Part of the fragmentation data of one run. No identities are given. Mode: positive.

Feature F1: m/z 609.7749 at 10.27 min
87.047 47
99.084 32
108.089 67
115.079 47
117.094 100
137.110 28
157.126 43
175.135 63
331.209 33
389.253 53
447.296 80
491.319 35
505.336 69
563.375 57

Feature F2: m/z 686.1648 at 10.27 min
108.090 20
117.094 32
175.135 28
389.254 25
410.260 20
447.292 27
505.337 28
563.377 26
621.421 22
679.457 24
682.455 57
682.790 100
683.126 83
683.460 36

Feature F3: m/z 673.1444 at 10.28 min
87.048 50
99.084 58
108.090 75
117.095 100
157.125 55
175.135 58
233.177 37
389.251 52
447.294 67
449.274 38
505.335 60
563.376 47
621.420 48
671.437 47

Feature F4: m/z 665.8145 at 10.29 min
117.094 88
175.136 78
380.249 63
388.245 84
389.251 73
409.271 68
417.265 74
438.289 62
446.286 85
447.293 100
475.307 80
504.328 81
505.334 66
663.443 75

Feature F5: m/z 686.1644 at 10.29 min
117.095 25
175.135 21
389.252 19
410.260 16
439.279 19
447.294 29
497.322 17
505.337 21
621.417 16
679.461 19
682.453 55
682.790 100
683.123 66
683.462 30

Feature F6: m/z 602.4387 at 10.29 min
117.094 67
175.136 56
351.228 51
371.243 48
380.248 84
389.252 100
409.269 96
409.772 50
438.288 98
447.294 95
467.310 78
467.813 53
496.331 57
505.336 68

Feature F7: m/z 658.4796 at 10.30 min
87.048 44
99.084 50
108.090 65
115.078 49
117.095 100
157.125 49
175.136 92
233.178 40
389.252 60
405.247 49
447.295 68
463.287 41
563.376 43
621.419 40

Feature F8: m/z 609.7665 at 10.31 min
87.048 42
108.089 30
115.079 34
117.094 74
175.136 50
313.198 32
380.247 37
389.254 70
409.267 34
438.290 37
447.293 100
467.311 36
505.333 81
563.377 63

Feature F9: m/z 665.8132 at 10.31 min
117.094 79
175.135 57
380.247 69
388.245 74
389.251 80
409.268 73
417.265 81
438.289 59
446.286 82
447.291 100
467.309 54
475.308 60
504.329 64
505.334 61

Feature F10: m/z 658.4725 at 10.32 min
87.048 54
99.084 38
108.088 55
115.078 61
117.094 100
137.110 43
157.125 60
175.135 89
389.253 54
405.245 41
447.294 62
505.339 62
563.380 49
621.421 46

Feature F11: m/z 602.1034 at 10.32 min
117.094 65
175.136 39
351.227 45
371.243 42
380.248 73
389.252 95
409.268 92
438.290 85
438.790 51
447.294 100
467.310 70
467.813 40
496.331 49
505.334 58

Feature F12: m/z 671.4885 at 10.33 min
99.084 55
108.090 44
115.079 47
117.094 73
157.125 48
175.136 64
389.252 58
447.294 85
475.308 48
505.335 73
563.379 53
621.417 61
668.117 94
668.451 100

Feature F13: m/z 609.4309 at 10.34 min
117.095 52
175.136 51
351.228 43
389.251 82
409.270 51
438.291 40
447.294 100
467.309 40
505.336 86
563.376 70

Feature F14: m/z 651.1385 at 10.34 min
117.094 94
175.135 68
361.220 65
389.251 99
395.255 93
409.268 71
419.263 72
424.272 98
438.290 79
447.294 100
453.294 94
482.314 85
511.335 63
649.428 80

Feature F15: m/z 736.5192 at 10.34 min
99.084 99
115.079 68
117.094 100
133.089 56
157.125 70
175.135 97
233.177 62
389.253 47
453.292 44
497.320 44
505.334 48
621.419 47
721.483 62
721.820 45

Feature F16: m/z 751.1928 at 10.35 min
117.094 100
175.135 72
233.178 48
389.247 51
447.291 67
476.295 44
505.332 71
534.341 46
563.375 71
621.416 63
679.452 53
736.161 68
736.498 81
737.499 61

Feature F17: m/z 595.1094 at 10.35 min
87.048 61
99.084 55
108.089 95
115.079 42
117.095 100
137.110 47
157.125 70
166.131 31
175.136 74
233.178 37
389.251 76
447.292 99
505.336 89
563.378 61

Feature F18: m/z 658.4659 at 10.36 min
87.048 50
108.089 49
115.079 48
117.094 93
157.126 51
175.136 73
389.253 79
409.271 52
424.275 51
447.294 100
505.334 72
563.379 76
621.418 66
651.430 50

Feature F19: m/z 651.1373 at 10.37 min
117.094 81
361.221 50
380.249 55
389.253 72
395.253 68
409.271 69
419.264 65
424.274 100
438.289 69
447.293 73
453.296 76
467.311 60
482.315 74
649.429 58

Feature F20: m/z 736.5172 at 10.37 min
99.084 74
115.079 68
117.094 100
157.125 61
175.136 73
233.178 57
389.255 62
447.294 78
512.327 52
563.379 62
621.416 55
679.460 54
721.489 78
721.821 65

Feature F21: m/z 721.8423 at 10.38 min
87.048 54
99.084 44
115.078 53
117.094 100
133.090 51
157.125 58
175.136 81
233.176 67
389.254 46
395.253 39
447.292 54
505.334 49
719.222 44
719.477 40

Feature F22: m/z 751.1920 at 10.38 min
117.095 85
175.138 47
380.248 51
389.243 84
438.291 49
447.291 100
505.333 83
563.374 72
621.416 76
679.463 70
721.822 50
736.163 85
736.501 100
737.499 59

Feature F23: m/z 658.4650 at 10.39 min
99.084 52
117.095 89
389.251 74
409.273 60
424.274 52
447.295 100
453.294 63
477.306 51
505.337 68
563.381 70
621.420 82
651.430 59

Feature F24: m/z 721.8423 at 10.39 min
87.048 50
99.085 83
117.095 100
133.089 67
157.126 67
175.137 96
233.179 57
389.251 71
433.279 60
438.290 50
447.293 75
505.339 68
563.377 58
621.418 56

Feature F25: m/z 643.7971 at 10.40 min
87.049 45
108.090 80
115.078 47
117.094 100
157.126 62
175.136 96
186.128 42
233.177 50
389.253 51
447.295 80
505.338 60
563.385 49
621.420 51
641.437 46

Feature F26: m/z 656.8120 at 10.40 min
117.095 51
175.136 61
361.223 53
389.252 79
409.272 53
419.265 48
424.277 50
447.297 100
477.305 53
505.339 84
621.420 70
651.429 48
653.440 68
653.777 61

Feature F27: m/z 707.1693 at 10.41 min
99.085 44
108.089 57
115.079 65
117.095 100
157.126 45
175.137 70
233.177 52
389.252 50
419.264 56
447.292 47
453.292 32
482.319 35
505.334 35
563.377 34

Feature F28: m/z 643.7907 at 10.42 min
87.048 50
108.090 59
115.079 43
117.095 100
157.125 51
175.136 50
375.237 42
389.255 59
433.279 50
447.293 77
491.323 40
505.337 79
563.376 62
621.417 67

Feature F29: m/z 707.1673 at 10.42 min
99.084 69
108.089 62
115.079 66
117.094 100
157.125 46
175.136 82
233.178 58
389.251 54
433.280 39
447.296 60
453.297 40
505.335 48
621.421 41
679.462 51

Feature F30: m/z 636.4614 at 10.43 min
117.094 100
373.239 68
375.238 62
380.250 62
389.254 80
402.262 94
409.271 88
431.282 92
433.281 83
438.292 82
447.294 100
460.305 91
467.314 63
489.325 71

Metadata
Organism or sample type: Mus musculus
Instrument: impact
Study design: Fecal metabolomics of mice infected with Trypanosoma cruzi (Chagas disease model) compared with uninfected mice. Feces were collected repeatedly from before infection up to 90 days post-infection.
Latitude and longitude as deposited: 32.84 N, 117.26 W
Treatment: uninfected control
Method: LC-MS C18 positive ESI, maXis Impact
Time: day 35 post-infection
Health: healthy
Infection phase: post
Extract: 50% methanol
Material: feces
